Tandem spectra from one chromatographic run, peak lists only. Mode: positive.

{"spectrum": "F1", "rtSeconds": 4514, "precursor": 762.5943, "peakList": [[745.8688,228],[744.6899,59],[719.6060,18],[702.8180,12],[663.5974,22],[621.5129,52],[577.5909,40],[524.4595,17],[507.2189,20],[505.2405,12],[478.3869,12],[283.1255,13],[186.0074,32],[184.9753,72],[184.0040,999]]}

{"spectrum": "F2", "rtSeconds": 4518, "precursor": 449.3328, "peakList": [[433.0738,196],[432.3300,377],[431.2982,999],[415.6634,64],[414.7254,74],[413.4001,207],[403.2159,89],[391.2211,77],[389.3808,165],[363.4176,84],[359.1908,72],[347.1774,79],[337.1877,85],[291.1911,224],[290.0910,208],[289.2045,171],[142.1069,164],[141.0906,295]]}

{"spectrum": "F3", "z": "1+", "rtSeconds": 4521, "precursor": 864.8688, "peakList": [[850.2202,65],[847.7506,188],[807.4983,97],[782.0175,63],[536.6051,536],[535.5705,273],[522.6765,132],[508.5424,999],[507.6164,600],[480.5816,487],[479.4762,237],[452.5043,246],[451.5386,172],[424.4950,165],[423.4485,246],[409.4142,66],[395.4772,258],[368.4113,161]]}

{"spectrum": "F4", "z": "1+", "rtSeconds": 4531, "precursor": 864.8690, "peakList": [[855.8722,278],[847.3235,724],[829.7001,289],[828.8928,260],[782.6029,909],[679.6813,616],[591.4764,244],[563.7343,287],[536.8265,256],[535.7286,868],[517.4541,317],[507.4812,999],[395.3800,308],[381.2329,589],[367.3246,641],[339.2457,321],[325.3516,375],[306.1853,271]]}

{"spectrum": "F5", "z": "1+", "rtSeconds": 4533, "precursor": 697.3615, "peakList": [[681.5064,45],[680.2109,920],[678.8547,206],[653.7325,47],[641.3650,68],[637.5963,80],[636.9480,83],[616.5121,46],[609.4828,57],[599.6279,420],[577.5330,60],[419.3061,48],[385.2564,62],[339.9828,148],[323.3638,999],[312.1294,48],[311.2809,195],[305.3736,143]]}

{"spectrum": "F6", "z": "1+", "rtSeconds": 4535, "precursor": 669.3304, "peakList": [[652.2990,999],[651.3530,530],[615.2841,56],[613.5253,63],[609.5117,71],[599.5477,49],[577.8102,40],[483.2723,52],[425.3315,40],[340.0597,217],[312.3667,141],[311.3168,283],[305.3369,86],[295.2652,564],[284.2936,40],[283.3165,175],[277.3376,139],[187.2074,42]]}

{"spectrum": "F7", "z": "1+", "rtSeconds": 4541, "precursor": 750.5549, "peakList": [[733.8463,191],[732.7736,667],[731.7941,88],[715.4994,131],[707.7240,119],[692.7284,58],[691.7528,58],[690.7639,87],[652.8011,79],[609.6244,999],[390.9584,71],[390.3140,895],[387.3632,232],[386.3002,135],[366.2953,159],[365.2985,289],[364.3253,337],[361.3206,257]]}

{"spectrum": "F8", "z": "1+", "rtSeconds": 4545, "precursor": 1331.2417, "peakList": [[1316.2595,74],[1315.2986,999],[1314.4119,53],[1313.7056,77],[1271.8114,58],[1159.0841,87],[1097.0967,68],[918.9984,53],[816.5430,108],[750.7614,51],[646.5249,64],[531.4904,85],[489.4811,55],[477.5541,59],[396.7190,69],[395.4713,57],[313.2948,59],[311.2875,60]]}

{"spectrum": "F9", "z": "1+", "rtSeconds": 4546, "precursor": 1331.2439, "peakList": [[1314.1173,999],[1313.1672,426],[1295.2819,234],[1275.3307,611],[1274.5239,164],[1272.6096,294],[1232.4094,297],[1214.3066,381],[1151.2660,361],[849.9944,514],[793.6334,252],[487.5132,322],[303.2987,298]]}

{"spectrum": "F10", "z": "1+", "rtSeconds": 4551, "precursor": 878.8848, "peakList": [[870.2968,199],[861.8003,415],[860.7335,999],[837.2450,170],[819.8307,263],[818.9688,290],[796.8754,159],[605.8557,322],[589.6588,167],[579.5349,269],[577.6053,533],[563.6735,600],[535.6950,313],[521.7394,285],[507.4862,409],[476.3391,166],[381.4024,222],[283.2888,185]]}

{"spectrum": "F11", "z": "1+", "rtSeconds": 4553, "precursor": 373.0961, "peakList": [[357.0662,642],[341.0361,30],[314.9988,44],[301.0574,41],[287.0060,999],[286.0088,166],[285.0089,267],[284.2669,28],[283.0456,39],[273.9763,53],[273.8862,25],[270.9754,35],[268.9949,151],[266.9971,59],[195.0300,28],[187.0968,52],[151.0431,27],[111.0444,39]]}

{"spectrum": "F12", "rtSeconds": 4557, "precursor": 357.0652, "peakList": [[357.0663,429],[341.0347,30],[287.0057,999],[286.0092,151],[285.0087,253],[270.9743,50],[268.9951,160],[267.9995,21],[266.9978,36],[95.0849,10],[93.0540,12],[91.0572,20]]}

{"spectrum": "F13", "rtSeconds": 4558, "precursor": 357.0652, "peakList": [[347.4147,23],[341.0569,92],[340.2139,62],[339.1764,141],[321.2929,32],[315.2834,23],[311.2936,18],[297.2154,16],[287.0078,80],[270.9645,25],[269.9895,60],[268.9435,999],[268.0224,155],[266.9747,167],[265.2268,19],[223.1660,14],[133.1032,27],[115.0534,12]]}

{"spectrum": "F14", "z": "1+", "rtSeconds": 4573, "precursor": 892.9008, "peakList": [[875.4700,184],[874.6174,224],[864.1313,290],[859.9020,97],[857.3142,94],[848.3632,82],[807.5271,118],[773.1639,118],[685.8291,117],[639.5066,81],[563.6289,301],[549.7034,181],[535.6433,999],[508.1765,97],[507.5112,330],[479.4918,178],[451.4556,116],[395.2538,85]]}

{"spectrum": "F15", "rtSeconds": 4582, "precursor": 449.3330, "peakList": [[433.2520,268],[432.3104,313],[431.2844,999],[413.3035,96],[408.2791,67],[403.3502,184],[391.2714,102],[389.2697,306],[347.0878,82],[323.2034,87],[309.1599,203],[308.2422,64],[307.1814,64],[291.2474,229],[290.2644,112],[142.0870,187],[141.1194,132],[99.0907,76]]}

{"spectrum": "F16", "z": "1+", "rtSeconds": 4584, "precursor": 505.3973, "peakList": [[489.2271,82],[488.3633,462],[487.3510,999],[478.3468,190],[470.2475,74],[469.3733,56],[463.4542,66],[459.5587,89],[449.5128,71],[447.4081,89],[445.2923,190],[432.2720,60],[428.3531,83],[423.0278,63],[420.2989,61],[417.3323,78],[405.2351,75],[296.1570,56]]}

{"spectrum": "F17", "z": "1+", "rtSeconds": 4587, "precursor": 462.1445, "peakList": [[445.8674,42],[445.1804,999],[444.4193,265],[443.4242,197],[427.1602,46],[425.9805,44],[418.3014,27],[417.4443,29],[405.4430,50],[403.2966,67],[402.1960,58],[360.9165,70],[303.1921,48],[290.1073,46],[289.0203,54],[270.2654,36],[177.9908,25],[141.0973,44]]}

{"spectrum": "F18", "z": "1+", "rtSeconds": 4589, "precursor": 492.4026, "peakList": [[483.7828,46],[475.2845,90],[474.4135,209],[464.5089,22],[457.4514,32],[456.5018,40],[447.2929,999],[439.3768,16],[436.3902,15],[434.4306,22],[433.3204,19],[432.4022,48],[423.3103,16],[325.1726,22],[289.2903,11],[195.1445,18],[180.0037,15],[141.1385,12]]}

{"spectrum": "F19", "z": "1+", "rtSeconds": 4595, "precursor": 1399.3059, "peakList": [[1384.2856,999],[1383.2429,196],[1354.2811,95],[1302.5046,71],[1248.4147,65],[1228.1755,62],[1210.2772,67],[1097.4586,57],[1042.8630,61],[886.8467,57],[872.7137,57],[789.8055,52],[681.8317,60],[654.4519,52],[631.4961,53],[432.4816,56],[396.3509,66],[288.6884,68]]}

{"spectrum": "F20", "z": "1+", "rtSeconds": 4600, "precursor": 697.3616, "peakList": [[680.4152,967],[679.4316,279],[678.6987,157],[661.1760,86],[639.4803,35],[637.4193,131],[599.6127,602],[577.5400,61],[555.2706,45],[552.6250,71],[491.3084,47],[355.1153,44],[339.9833,216],[323.3738,999],[312.1497,75],[311.3141,286],[310.2093,36],[305.1992,144]]}

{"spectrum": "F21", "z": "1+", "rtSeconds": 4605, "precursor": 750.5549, "peakList": [[733.6019,175],[732.5068,722],[715.8497,62],[707.4948,88],[705.6041,43],[690.6542,87],[665.5389,71],[647.4296,43],[609.5305,919],[390.2726,999],[387.2813,202],[386.2786,184],[385.3079,75],[366.3006,114],[365.2414,278],[364.2050,539],[361.1831,168],[184.0429,44]]}

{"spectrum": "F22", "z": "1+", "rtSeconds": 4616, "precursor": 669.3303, "peakList": [[661.1141,44],[652.1116,999],[650.8619,209],[610.8878,75],[609.4608,58],[541.3335,35],[538.4424,39],[441.5000,43],[430.2126,39],[413.3862,35],[340.0292,184],[332.3097,35],[312.2641,45],[311.2194,249],[309.2490,39],[295.2357,670],[283.2320,135],[277.2123,81]]}

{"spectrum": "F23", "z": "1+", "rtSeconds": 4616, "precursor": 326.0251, "peakList": [[284.9997,12],[266.9887,999],[266.0047,372],[251.0458,44],[248.9727,15],[233.0354,92],[229.1003,25],[228.0922,13],[224.9780,681],[223.9773,64],[222.9923,26],[215.0249,12],[207.9740,11],[171.0799,15],[153.0695,59],[152.0613,16]]}

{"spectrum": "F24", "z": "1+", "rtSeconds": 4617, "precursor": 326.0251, "peakList": [[309.2042,182],[308.2263,467],[307.3632,73],[298.1545,53],[294.1823,47],[284.2475,85],[280.0796,152],[270.1239,34],[268.0920,83],[267.0135,420],[265.9018,999],[262.0252,35],[212.0640,35],[203.1497,47],[183.1273,103],[151.0529,106],[111.0679,64],[86.1095,35]]}

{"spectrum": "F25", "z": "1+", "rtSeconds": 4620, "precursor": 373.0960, "peakList": [[363.2308,27],[357.0659,770],[355.3001,28],[316.0130,35],[315.0015,167],[301.0580,46],[287.0055,999],[286.0088,152],[285.0086,232],[283.0461,53],[273.9749,218],[270.9770,32],[268.9958,169],[228.9007,85],[222.9454,25],[187.0964,86],[149.0432,32],[139.8417,26]]}

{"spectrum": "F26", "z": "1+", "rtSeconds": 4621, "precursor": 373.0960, "peakList": [[358.8968,15],[358.1949,40],[357.0297,999],[355.2910,84],[329.2888,17],[327.9872,14],[315.0713,145],[314.0937,47],[313.2404,13],[284.2367,13],[251.2321,29],[228.0139,11],[227.2640,11],[225.0158,10],[187.0477,57],[123.0564,14]]}

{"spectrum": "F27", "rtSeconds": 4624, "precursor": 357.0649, "peakList": [[357.0663,897],[341.0356,30],[332.9300,13],[287.0057,999],[286.0087,195],[285.0087,262],[270.9744,60],[268.9948,150],[267.9996,23],[266.9976,51],[209.0779,13],[91.0566,14]]}

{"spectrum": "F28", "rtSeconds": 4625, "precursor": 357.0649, "peakList": [[341.1775,96],[340.2453,25],[339.2886,117],[338.2504,66],[311.2844,20],[299.1886,48],[297.1644,32],[287.1199,72],[285.1499,24],[283.1149,22],[270.9388,44],[269.9674,50],[268.9892,999],[267.9764,221],[267.0509,213],[255.2200,20],[245.2260,49],[227.2500,23]]}

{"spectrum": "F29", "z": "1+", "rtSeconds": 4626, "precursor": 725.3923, "peakList": [[708.5112,404],[707.6021,612],[706.8418,200],[682.4656,101],[681.5040,159],[666.5565,60],[665.3698,82],[627.5397,999],[605.7028,65],[493.2982,59],[365.3029,400],[364.2853,404],[362.2292,113],[361.3048,130],[352.2073,71],[351.2986,811],[340.0036,186],[333.3289,177]]}

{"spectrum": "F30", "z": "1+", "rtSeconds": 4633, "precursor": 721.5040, "peakList": [[705.1935,169],[704.4731,459],[703.6517,510],[689.2594,115],[685.9177,88],[661.4813,270],[623.6880,214],[606.6571,257],[601.7595,95],[595.4041,142],[580.6047,999],[578.5530,100],[533.5160,146],[449.1998,80],[444.1937,112],[421.2805,99],[359.3027,111],[184.0259,253]]}

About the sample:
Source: Mus musculus
MS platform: LTQ Orbitrap Velos
Run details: time: 6 days; treatment: mock (PBS); method: LC-MS/MS lipidomics, positive mode, C18 150 mm; material: brain cortex; strain: C57BL/6J; extract: MPLEx chloroform/methanol, lipid phase
Data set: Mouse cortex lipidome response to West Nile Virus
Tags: omics, lipidomics, WNV
